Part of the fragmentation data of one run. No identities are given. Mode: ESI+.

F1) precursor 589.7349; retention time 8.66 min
strong (>30%): 115.082 117.095 133.091 175.135 313.204 371.244 389.248 393.210 447.298 505.339

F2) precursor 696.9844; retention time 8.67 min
strong (>30%): 117.098 175.138 389.255 447.255 505.339 563.334 621.383 670.455 679.431 693.469

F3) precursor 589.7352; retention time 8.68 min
strong (>30%): 87.052 117.095 175.139 331.211 371.249 389.251 393.214 440.283 447.294 505.332

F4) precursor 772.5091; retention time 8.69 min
strong (>30%): 772.509
medium (5-30%): 117.096 175.137 186.130
weak (<5%): 157.127 233.178 389.257 505.345 709.437 767.481

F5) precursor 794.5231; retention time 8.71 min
strong (>30%): 794.523
medium (5-30%): 117.094 157.109 175.138
weak (<5%): 313.202 389.254 447.295 637.381 695.414 791.855

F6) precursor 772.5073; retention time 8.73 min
strong (>30%): 772.509
medium (5-30%): 117.095 175.137
weak (<5%): 157.127 186.129 233.180 389.252 535.311 593.351 767.482

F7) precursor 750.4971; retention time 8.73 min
strong (>30%): 750.496
medium (5-30%): 117.096 175.137 186.128 747.484 747.817 748.154
weak (<5%): 157.127 233.178 389.254

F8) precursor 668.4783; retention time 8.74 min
strong (>30%): 117.096 157.110 175.137 233.179 389.249 447.293 505.331 563.378 610.079 621.419

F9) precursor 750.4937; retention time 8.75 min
strong (>30%): 750.495
medium (5-30%): 117.095 175.137 233.177 747.483 747.821 748.156
weak (<5%): 157.127 389.250 748.491

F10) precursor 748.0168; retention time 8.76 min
strong (>30%): 99.085 117.096 157.126 175.137 233.180 389.252 491.286 744.849 745.172 745.510

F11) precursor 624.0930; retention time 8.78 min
strong (>30%): 117.096 622.034
medium (5-30%): 133.091 175.138 389.254 447.291 505.332 563.378 621.072 621.418

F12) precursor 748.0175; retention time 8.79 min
strong (>30%): 117.095 157.125 175.137 505.333 723.451 744.505 744.846 745.004 745.180 745.513

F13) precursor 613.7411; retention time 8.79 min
strong (>30%): 610.736 611.067 611.401
medium (5-30%): 117.095 175.138 331.214 389.252 437.237 611.735 612.067

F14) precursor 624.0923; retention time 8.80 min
strong (>30%): 117.096 389.252 447.296 505.337 621.423 622.031
medium (5-30%): 133.092 175.140 540.003 553.320

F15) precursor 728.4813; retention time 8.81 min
strong (>30%): 728.483
medium (5-30%): 117.097
weak (<5%): 175.137 389.217 447.262 447.293 505.346 563.351 621.388 703.797

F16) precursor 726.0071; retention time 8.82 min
strong (>30%): 87.050 117.060 117.096 157.110 175.137 233.181 389.257 447.292 505.299 621.390

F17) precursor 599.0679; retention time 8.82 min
strong (>30%): 596.059 596.393 596.730
medium (5-30%): 117.093 175.135 389.253 447.292 505.343 597.061 597.395

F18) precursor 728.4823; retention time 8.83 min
strong (>30%): 728.483
medium (5-30%): 117.095 175.139
weak (<5%): 186.126 233.181 389.219 389.251 447.298 563.351 621.381

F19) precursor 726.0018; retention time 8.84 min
strong (>30%): 99.086 117.060 117.096 175.136 186.129 233.179 447.290 505.308 563.339 723.464

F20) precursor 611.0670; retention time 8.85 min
strong (>30%): 611.069
medium (5-30%): 133.090 175.136 313.208 389.252 393.209 440.267 447.295 563.370 567.333

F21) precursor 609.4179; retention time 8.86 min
strong (>30%): 99.085 117.097 175.138 331.212 389.255 447.294 505.342 563.385 567.331 606.056

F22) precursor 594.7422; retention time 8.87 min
strong (>30%): 117.097 175.138 313.207 331.214 349.190 389.239 447.295 505.325 581.351 592.382

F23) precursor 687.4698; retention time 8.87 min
strong (>30%): 87.050 99.088 117.095 133.091 175.138 447.293 629.754 684.107 684.446 685.208

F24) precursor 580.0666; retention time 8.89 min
strong (>30%): 117.096 175.138 299.142 447.291 505.339
medium (5-30%): 89.066 99.085 313.201 389.252 448.295

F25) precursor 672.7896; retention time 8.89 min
strong (>30%): 670.455 670.962
medium (5-30%): 99.086 133.089 175.138 177.116 393.210 614.749 669.447 669.949

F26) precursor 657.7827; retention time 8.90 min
strong (>30%): 99.086 117.095 133.092 175.136 389.248 447.291 449.267 465.269 654.767 655.089

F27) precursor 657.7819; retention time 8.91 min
strong (>30%): 89.064 117.095 133.091 175.135 177.116 233.179 313.200 447.291 654.761 655.099

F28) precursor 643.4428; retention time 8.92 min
strong (>30%): 87.050 117.097 133.092 175.138 233.178 347.203 447.293 640.419 640.757 641.436

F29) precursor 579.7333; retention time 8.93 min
strong (>30%): 87.049 117.096 175.138 273.171 299.142 363.206 389.253 447.297 505.318 563.381

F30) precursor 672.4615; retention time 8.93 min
strong (>30%): 670.461 670.961
medium (5-30%): 117.096 133.088 175.137 389.252 447.298 669.089 669.443 669.951

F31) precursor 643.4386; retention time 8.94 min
strong (>30%): 87.049 89.065 99.085 115.080 117.096 133.091 175.137 389.251 447.295 640.416

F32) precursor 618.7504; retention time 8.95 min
strong (>30%): 117.095 447.288 615.401 615.739 616.078
medium (5-30%): 175.140 389.252 563.376 616.413 616.747

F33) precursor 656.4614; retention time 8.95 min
strong (>30%): 115.080 117.095 133.091 175.137 233.176 447.289 505.338 621.420 654.081 654.421

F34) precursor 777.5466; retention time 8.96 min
strong (>30%): 117.095 175.138 233.181 389.251 431.279 447.297 505.338 665.406 723.477 752.494

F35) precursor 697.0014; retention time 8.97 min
strong (>30%): 117.096 175.137 233.180 313.203 389.254 447.295 505.336 563.381 621.417 679.460

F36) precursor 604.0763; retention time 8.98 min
strong (>30%): 117.095 175.135 377.185 389.254 447.298 505.336 600.732 601.063 601.397 601.736

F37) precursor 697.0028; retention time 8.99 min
strong (>30%): 117.095 175.137 389.251 447.295 505.337 563.378 693.458 693.788 694.126 694.455

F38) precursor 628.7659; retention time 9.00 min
strong (>30%): 117.097 175.138 223.068 285.012 355.074 356.075 359.031 447.299 505.336 625.392

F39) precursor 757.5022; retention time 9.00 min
strong (>30%): 757.503
medium (5-30%): 117.096 157.127 175.138 389.248 447.295 505.333 563.378 621.418 737.506

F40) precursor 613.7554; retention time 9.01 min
strong (>30%): 611.390 611.893
medium (5-30%): 117.095 133.090 175.134 177.117 447.293 505.333 581.353 610.735

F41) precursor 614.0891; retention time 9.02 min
strong (>30%): 117.096 355.073 389.250 447.294 611.393 611.890 612.398
medium (5-30%): 133.090 175.138 505.332

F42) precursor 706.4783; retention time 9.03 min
strong (>30%): 89.063 115.080 117.095 133.092 144.081 157.128 175.137 177.117 349.185 447.295

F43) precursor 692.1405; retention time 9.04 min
strong (>30%): 89.065 99.086 117.096 133.091 175.137 177.116 233.179 389.250 447.297 689.120

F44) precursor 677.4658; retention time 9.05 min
strong (>30%): 87.049 89.065 117.096 151.089 175.137 177.118 377.221 674.116 674.452 674.777

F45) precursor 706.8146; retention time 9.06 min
strong (>30%): 115.081 117.096 133.091 175.138 177.117 233.179 389.243 447.300 535.341 649.104

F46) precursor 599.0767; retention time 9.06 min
strong (>30%): 117.095 175.140 177.116 233.178 389.249 447.293 505.335 595.366 595.724 596.055

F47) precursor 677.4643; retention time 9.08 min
strong (>30%): 87.051 89.067 115.080 117.097 133.091 144.081 175.137 563.380 653.406 674.449

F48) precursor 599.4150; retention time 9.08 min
strong (>30%): 117.096 175.138 233.177 313.210 363.207 389.255 447.296 505.335 563.377 595.381

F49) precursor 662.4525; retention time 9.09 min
strong (>30%): 87.051 99.087 117.094 133.092 157.124 175.137 659.435 659.770 660.097 660.439

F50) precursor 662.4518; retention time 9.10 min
strong (>30%): 89.065 115.079 117.095 133.090 175.139 177.118 651.430 659.426 659.767 660.102

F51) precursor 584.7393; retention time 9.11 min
strong (>30%): 117.097 175.137 299.142 313.202 389.251 447.290 505.337 563.377 582.374 582.869

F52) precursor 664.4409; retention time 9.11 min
strong (>30%): 664.441
medium (5-30%): 87.049 115.081 117.096 133.090 157.128 175.137 447.288 623.402 661.429

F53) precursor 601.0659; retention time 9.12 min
strong (>30%): 601.066
medium (5-30%): 117.096 133.088 331.215 363.201 371.242 389.255 447.295 505.339 563.374

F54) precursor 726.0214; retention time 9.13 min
strong (>30%): 117.096 175.137 186.129 233.180 389.254 447.293 505.336 563.376 679.461 722.805

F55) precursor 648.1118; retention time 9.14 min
strong (>30%): 89.065 117.096 133.091 177.116 389.255 477.306 621.420 644.751 645.092 645.430

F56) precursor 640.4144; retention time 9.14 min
strong (>30%): 640.410
medium (5-30%): 87.050 117.098 133.091 175.138 389.252 505.334 637.432 637.680 637.931

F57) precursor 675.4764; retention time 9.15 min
strong (>30%): 117.095 133.091 175.136 447.292 673.437 673.772
medium (5-30%): 177.114 233.179 505.337 563.378

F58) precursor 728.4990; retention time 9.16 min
strong (>30%): 728.499
medium (5-30%): 117.096 175.137 389.250 447.292 505.336 563.378
weak (<5%): 233.176 621.421 679.462

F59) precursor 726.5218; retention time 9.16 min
strong (>30%): 117.096 157.109 157.125 175.137 233.178 389.252 447.294 505.337 563.378 621.420

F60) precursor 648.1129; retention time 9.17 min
strong (>30%): 117.096 133.091 157.128 175.137 233.179 389.256 447.289 505.338 621.420 645.093

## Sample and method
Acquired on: impact
Sample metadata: method: LC-MS C18 positive ESI, maXis Impact; run type: pooled QC
Repository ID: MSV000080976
